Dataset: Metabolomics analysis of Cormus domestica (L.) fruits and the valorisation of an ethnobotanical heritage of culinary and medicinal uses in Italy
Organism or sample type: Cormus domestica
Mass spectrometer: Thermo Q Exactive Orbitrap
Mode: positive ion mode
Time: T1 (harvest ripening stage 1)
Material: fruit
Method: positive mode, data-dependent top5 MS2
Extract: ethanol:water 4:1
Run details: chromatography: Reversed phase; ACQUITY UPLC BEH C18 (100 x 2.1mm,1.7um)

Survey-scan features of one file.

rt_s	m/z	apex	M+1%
787	99.9604	6.8e5	-
787	392.8097	6.8e5	-
787	364.8609	6.7e5	-
787	907.7695	6.6e5	-
787	290.8783	6.6e5	-
787	281.9074	6.2e5	-
787	311.9366	5.8e5	-
787	366.8589	5.7e5	-
787	185.0311	5.7e5	-
787	253.1044	5.5e5	-
787	139.9877	5.5e5	-
787	164.9288	5.4e5	-
787	221.0694	5.0e5	-
787	71.9880	5.0e5	-
788	265.0229	4.4e6	-
788	202.9702	3.7e6	16
788	159.9820	3.1e6	-
788	294.8767	2.9e6	-
788	116.9902	1.9e6	-
788	318.9086	1.9e6	-
788	136.9539	1.6e6	-
788	179.9779	1.5e6	-
788	167.9630	1.4e6	-
788	190.9893	1.1e6	-
788	159.9900	1.0e6	-
788	152.0080	9.8e5	-
788	159.0156	7.9e5	-
788	169.9601	6.4e5	-
788	152.9691	5.9e5	-
788	154.9679	5.3e5	-
788	123.0031	5.2e5	-
788	643.5265	5.7e6	42
788	317.1147	1.4e6	-
788	146.9485	1.2e6	-
788	110.9781	1.1e6	-
788	110.9228	1.1e6	-
788	905.7559	1.1e6	-
788	109.9586	1.0e6	-
788	921.7290	6.5e5	79
788	146.0027	6.0e5	-
788	249.1845	5.7e5	-
788	394.8067	5.5e5	-
788	150.0084	5.4e5	-
788	372.3185	5.3e5	-
788	258.8914	5.2e5	-
788	142.9434	5.1e5	-
789	127.0344	3.5e6	-
789	131.9750	3.1e6	-
789	149.0231	3.0e6	-
789	105.9628	2.8e6	-
789	429.2398	2.2e6	29
789	149.0184	1.9e6	-
789	127.9639	1.8e6	-
789	659.5003	1.6e6	39
789	107.9597	1.5e6	-
789	186.9942	1.3e6	-
789	288.8790	1.1e6	-
789	161.9606	9.2e5	-
789	188.9909	7.5e5	-
789	120.9590	5.8e5	-
789	166.9882	5.3e5	-
789	169.9791	5.2e5	-
790	633.4849	4.8e6	37
790	155.0291	4.6e6	-
790	143.9588	4.6e6	-
790	135.0230	2.6e6	-
790	141.9557	2.4e6	-
790	172.9719	1.8e6	-
790	612.5555	1.7e6	-
790	259.0662	1.6e6	-
790	409.2710	1.3e6	-
790	313.2732	1.1e6	-
790	320.9054	1.0e6	-
790	95.9544	7.8e5	-
790	119.9821	7.8e5	-
790	279.0931	6.9e5	-
790	160.9529	6.5e5	-
790	205.0858	6.1e5	-
790	217.1432	5.8e5	-
790	305.8739	5.6e5	-
790	174.1850	5.5e5	-
790	280.1623	5.1e5	-
790	167.0493	3.3e6	-
790	204.9691	2.5e6	-
790	288.9894	2.2e6	-
790	172.9868	2.0e6	-
790	209.0003	1.5e6	-
790	290.9863	1.4e6	-
790	174.9674	1.2e6	-
790	121.0437	1.2e6	-
790	192.9794	1.1e6	-
790	337.8999	1.0e6	-
790	142.9565	8.1e5	-
790	116.9917	7.6e5	-
790	149.0194	6.6e5	-
790	111.0204	6.5e5	-
790	906.7587	6.3e5	-
790	164.0012	5.0e5	-
791	181.0285	3.8e6	-
791	292.9851	9.7e5	-
791	322.9045	9.4e5	-
791	182.9020	8.4e5	-
792	174.9685	9.8e5	-
793	241.0679	5.3e5	-
794	172.9878	1.4e6	-
794	292.9076	1.1e6	-
794	370.9234	1.0e6	-
794	316.8739	9.3e5	-
794	140.9614	7.4e5	-
794	322.8663	6.5e5	-
794	296.9026	6.4e5	-
794	139.9237	5.7e5	-
794	260.8813	5.6e5	-
794	130.9235	1.7e6	-
794	318.8711	1.2e6	-
794	294.9045	1.0e6	-
794	320.8689	1.0e6	-
794	372.9202	7.3e5	-
794	398.8852	7.2e5	-
794	396.8869	6.2e5	-
794	394.8899	5.5e5	-
795	216.9992	5.4e6	-
795	249.0254	3.2e6	-
795	166.9456	2.5e6	-
795	214.9893	2.2e6	-
795	132.9204	1.8e6	-
795	156.9540	1.6e6	-
795	171.9499	1.3e6	-
795	166.0020	1.3e6	-
795	173.9470	1.1e6	-
795	235.0096	9.2e5	-
795	238.9559	8.6e5	-
795	194.9754	8.4e5	-
795	168.9424	8.4e5	-
795	196.9728	7.9e5	-
795	197.0104	7.5e5	-
795	134.9194	7.1e5	-
795	225.9995	5.5e5	-
795	141.9208	5.5e5	-
795	123.0127	5.3e5	-
796	154.9554	2.7e6	-
796	161.9501	1.3e6	-
796	138.9831	8.8e5	-
796	152.0083	7.7e5	-
796	369.9241	6.1e5	-
796	199.9738	5.6e5	-
796	315.8746	5.2e5	-
797	176.0247	1.0e6	-
797	141.9510	6.2e6	-
797	143.9986	2.8e6	-
797	103.9554	2.6e6	-
797	310.9245	1.5e6	-
797	293.8771	1.5e6	-
797	295.8746	1.4e6	-
797	105.9536	1.3e6	-
797	325.9033	1.2e6	-
797	327.9005	1.1e6	-
797	237.8843	9.3e5	-
797	190.0038	8.2e5	-
797	161.9139	6.7e5	-
797	156.9744	5.3e5	-
798	96.9533	4.1e6	-
798	269.9106	3.5e6	-
798	180.9792	3.4e6	-
798	153.0336	3.2e6	-
798	160.0053	2.7e6	-
798	157.9776	2.1e6	-
798	182.9775	1.6e6	-
798	130.9628	1.6e6	-
798	219.0263	1.5e6	-
798	271.9087	1.4e6	-
798	312.9227	1.2e6	-
798	154.9761	1.1e6	-
798	287.9899	1.1e6	-
798	266.9247	8.7e5	-
798	247.8799	8.6e5	-
798	143.0336	8.5e5	-
798	244.8783	8.4e5	-
798	297.8727	8.1e5	-
798	100.9317	7.7e5	-
798	122.9612	7.1e5	-
798	146.9739	6.8e5	-
798	278.8985	6.4e5	-
798	249.8782	6.3e5	-
798	301.9368	5.9e5	-
798	167.0311	5.8e5	-
798	298.9071	5.1e5	-
799	112.9657	6.1e6	-
799	148.9531	3.5e6	-
799	114.9639	2.8e6	-
799	156.0419	1.1e6	-
799	88.9682	9.0e5	-
799	252.9090	6.7e5	-
799	133.9585	6.7e5	-
799	107.0282	5.7e5	-
799	224.9141	4.9e5	-
800	162.9889	2.8e6	-
800	159.9616	9.6e5	-
800	120.9945	6.5e5	-
800	165.9847	1.1e6	-
800	171.9891	8.5e5	-
800	86.9529	8.0e5	-
800	262.9848	5.3e5	-
802	157.9633	2.1e6	-
802	182.0233	1.2e6	-
802	160.9898	1.0e6	-
802	149.9972	1.0e6	-
803	127.9791	5.1e6	-
803	175.9883	1.8e6	-
803	174.9875	5.1e5	-
805	143.0336	1.3e6	-
805	284.9998	6.7e5	-
806	115.0388	1.4e6	-
806	119.9867	8.4e5	-
806	194.0073	5.3e5	-
807	168.0078	6.7e5	-
808	164.9770	6.1e5	-
809	171.0332	1.7e6	-
810	191.9718	1.4e6	-
811	172.0324	1.7e6	8
812	145.9897	1.8e6	-
813	161.9811	1.6e6	-
813	184.9887	8.7e5	-
813	297.2788	7.1e5	-
813	104.9633	6.3e6	-
813	269.2474	8.1e5	-
814	169.0496	5.4e5	-
817	178.9635	7.8e5	-
818	288.9895	6.8e6	-
818	280.9954	6.7e6	-
818	198.0971	6.6e6	5
818	180.0865	6.5e6	6
818	265.0230	5.3e6	-
818	140.0681	4.1e6	-
818	290.9864	4.1e6	-
818	287.9900	3.5e6	-
818	282.9959	2.8e6	-
818	292.9851	2.7e6	-
818	116.0705	2.0e6	-
818	249.0454	1.8e6	-
818	279.9876	1.6e6	-
818	289.9874	1.3e6	-
818	217.0679	9.9e5	-
818	261.9769	5.3e5	-
818	231.0473	5.3e5	-
819	104.1069	3.8e6	-
824	143.0337	1.9e6	-
830	221.0419	1.8e6	-
830	383.1157	1.3e6	-
830	226.1283	7.7e5	-
830	139.5309	6.5e5	-
830	166.9636	6.3e5	-
830	189.9798	5.3e5	-
831	288.9893	3.1e6	-
831	200.0440	1.3e6	-
831	292.9851	1.2e6	-
835	271.2630	1.6e6	-
842	143.0338	2.0e6	-
848	148.9757	9.2e5	-
850	143.0338	1.8e6	-
850	299.2944	1.2e6	-
854	120.9807	1.8e6	-
854	102.9702	4.0e6	-
856	135.9453	5.4e5	-
857	120.9807	2.0e6	-
858	130.9817	9.1e5	-
863	120.9807	1.6e6	-
865	143.0338	1.8e6	-
868	125.9861	1.5e6	-
876	125.9861	1.7e6	-
880	148.9757	6.9e5	-
883	125.9862	1.8e6	-
885	148.9756	6.7e5	-
887	148.9756	6.1e5	-
894	125.9861	2.0e6	-
